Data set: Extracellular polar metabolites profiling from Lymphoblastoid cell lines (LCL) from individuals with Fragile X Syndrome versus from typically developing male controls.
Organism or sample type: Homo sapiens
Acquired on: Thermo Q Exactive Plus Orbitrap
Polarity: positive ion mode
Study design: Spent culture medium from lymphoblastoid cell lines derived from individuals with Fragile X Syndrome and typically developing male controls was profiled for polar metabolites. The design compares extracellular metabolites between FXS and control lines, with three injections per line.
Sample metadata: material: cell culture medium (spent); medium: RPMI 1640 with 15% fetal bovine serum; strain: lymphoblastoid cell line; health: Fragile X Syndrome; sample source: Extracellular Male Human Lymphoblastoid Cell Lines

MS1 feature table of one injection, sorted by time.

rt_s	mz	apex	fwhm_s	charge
649	86.084	2.7e4	16	-
649	236.149	2.5e4	10	-
650	452.064	1.3e5	19	-
650	572.014	6.1e4	19	-
650	196.064	6.0e4	31	-
650	206.152	4.9e4	10	-
650	241.179	3.8e4	41	-
650	206.158	3.0e4	12	-
651	210.079	6.0e4	16	-
651	154.097	4.6e4	58	-
651	503.867	3.2e4	13	-
651	181.988	3.1e4	17	-
651	279.969	2.6e4	13	-
651	197.128	2.6e4	9	-
651	188.129	2.5e4	50	-
651	133.061	2.4e4	15	-
651	164.107	2.4e4	35	-
651	196.126	2.2e4	15	-
653	309.039	2.5e5	22	-
653	91.123	9.0e4	16	-
653	277.973	5.7e4	19	-
653	258.110	5.5e4	19	-
653	215.094	4.5e4	22	-
653	179.126	4.0e4	45	-
653	206.066	3.0e4	35	-
653	89.073	3.0e4	23	-
653	502.315	2.9e4	10	-
653	206.190	2.8e4	17	-
653	112.039	2.6e4	20	-
653	406.994	2.6e4	9	-
654	166.014	3.3e5	22	-
654	332.115	2.1e5	16	-
654	202.997	1.1e5	23	-
654	236.947	5.8e4	22	-
654	249.071	5.1e4	12	-
654	137.983	4.5e4	13	-
654	309.111	3.8e4	17	-
654	738.112	3.3e4	12	-
654	96.056	2.9e4	13	-
654	126.074	2.4e4	9	-
654	181.014	2.4e4	10	-
654	160.133	2.1e4	9	-
654	122.060	2.1e4	15	-
656	205.154	3.1e5	23	-
656	244.023	9.0e4	22	-
656	548.938	5.6e4	17	-
656	526.943	5.1e4	13	-
656	238.942	3.4e4	15	-
657	595.089	5.6e4	16	-
657	475.140	4.7e4	16	-
657	191.086	4.7e4	12	-
657	123.092	3.1e4	35	-
657	715.036	3.0e4	16	-
657	311.035	2.7e4	13	-
657	164.120	2.7e4	15	-
657	185.184	2.5e4	16	-
657	184.108	2.3e4	19	-
659	428.988	1.3e5	20	-
659	184.064	5.9e4	13	-
659	168.123	2.9e4	10	-
659	153.077	2.8e4	15	-
659	211.108	2.3e4	10	-
660	306.081	1.1e5	10	-
660	168.138	3.6e4	9	-
660	140.070	3.3e4	16	-
660	170.154	2.6e4	12	-
660	205.086	2.4e4	20	-
660	127.050	2.4e4	10	-
660	200.128	2.3e4	12	-
662	285.963	1.7e5	23	-
662	237.945	4.5e4	22	-
662	142.142	3.3e4	15	-
662	195.138	2.8e4	13	-
662	130.097	2.3e4	15	-
662	204.223	2.1e4	20	-
663	174.131	2.9e4	38	-
663	188.107	2.5e4	26	-
665	164.128	1.8e5	25	-
665	224.979	5.9e4	10	-
665	153.138	2.5e4	22	-
666	331.007	1.3e5	18	-
666	147.113	8.5e4	13	-
666	311.962	5.0e4	13	-
666	297.056	4.9e4	15	-
666	333.002	4.7e4	18	-
666	152.107	2.6e4	25	-
666	84.056	2.3e4	26	-
666	181.097	2.3e4	13	-
667	289.980	2.2e5	13	-
667	291.975	7.5e4	13	-
667	290.978	4.5e4	16	-
667	300.983	3.2e4	10	-
667	133.101	1.9e4	9	-
669	236.998	1.5e5	13	-
669	256.030	5.4e4	15	-
669	284.888	3.4e4	13	-
669	368.912	3.0e4	7	-
669	157.170	2.5e4	12	-
669	89.073	2.3e4	20	-
669	74.103	2.2e4	23	-
670	164.930	2.5e5	19	-
670	138.055	1.6e5	32	-
670	237.954	6.6e4	19	-
670	222.920	3.9e4	12	-
670	281.938	3.2e4	9	-
670	241.179	3.1e4	31	-
670	163.123	2.9e4	23	-
670	167.118	2.6e4	20	-
670	197.128	2.5e4	22	-
670	153.091	2.0e4	20	-
670	171.157	1.8e4	10	-
672	128.954	3.5e5	18	-
672	236.957	7.2e4	19	-
672	186.912	5.5e4	13	-
672	403.425	3.6e4	18	-
672	258.938	3.1e4	13	-
672	278.012	2.8e4	9	-
672	261.121	2.8e4	15	-
672	120.066	2.2e4	18	-
672	149.071	2.1e4	9	-
673	262.906	1.0e5	23	-
673	122.006	5.9e4	16	-
673	186.944	3.7e4	13	-
673	300.891	3.5e4	16	-
673	303.920	3.4e4	15	-
673	130.164	3.2e4	10	-
673	180.904	3.2e4	23	-
673	184.169	2.1e4	28	-
675	203.006	1.7e5	19	-
675	201.972	7.9e4	16	-
675	223.954	5.8e4	16	-
675	238.952	3.8e4	15	-
675	183.974	3.4e4	15	-
675	382.865	3.2e4	20	-
675	356.956	2.9e4	13	-
676	124.041	1.6e5	20	-
676	144.927	4.3e4	22	-
678	142.948	3.6e5	107	-
678	120.972	3.9e4	15	-
678	111.020	2.3e4	13	-
678	182.081	1.8e4	10	-
679	244.097	1.0e5	105	-
679	373.002	2.6e4	10	-
679	206.067	2.5e4	16	-
679	121.076	1.9e4	12	-
681	138.055	1.7e5	73	-
681	394.984	2.9e4	32	-
681	454.155	2.8e4	17	-
681	163.098	2.0e4	12	-
682	233.149	5.0e4	19	-
684	297.019	1.2e5	32	-
684	116.066	1.2e5	6	-
684	308.975	4.7e4	12	-
684	83.050	4.6e4	101	-
684	117.067	4.4e4	10	-
684	313.175	3.9e4	69	-
684	256.081	3.8e4	34	-
684	190.156	3.7e4	10	-
684	174.131	2.8e4	10	-
684	181.014	2.4e4	47	-
684	126.074	2.0e4	12	-
685	133.092	1.3e5	6	-
685	116.066	1.3e5	7	-
685	381.043	3.9e4	13	-
685	659.238	3.5e4	38	-
685	240.142	3.2e4	73	-
685	150.027	2.2e4	17	-
685	164.070	2.2e4	20	-
685	143.048	2.1e4	16	-
685	151.039	1.8e4	12	-
686	451.091	3.7e4	17	-
686	948.327	2.9e4	25	-
686	629.241	2.9e4	16	-
686	154.123	2.8e4	34	-
686	116.057	2.6e4	13	-
686	251.200	2.5e4	18	-
688	429.096	7.0e4	23	-
688	441.065	5.4e4	17	-
688	115.082	5.3e4	10	-
688	232.038	5.0e4	19	-
688	497.159	4.0e4	15	-
688	157.994	3.9e4	172	-
688	179.091	3.7e4	20	-
688	116.080	3.6e4	19	-
688	105.034	2.3e4	12	-
689	292.102	2.8e5	45	1
689	116.074	2.4e5	15	-
689	133.102	1.8e5	9	-
689	265.187	1.4e5	19	1
689	121.028	9.0e4	50	-
689	115.090	8.0e4	13	-
689	463.047	6.5e4	22	-
689	138.052	6.1e4	17	-
689	186.076	5.7e4	82	-
689	116.111	3.5e4	15	-
689	310.140	3.0e4	12	-
689	367.142	2.4e4	41	-
691	191.139	3.1e5	16	1
691	321.106	2.2e5	19	-
691	163.108	9.6e4	19	-
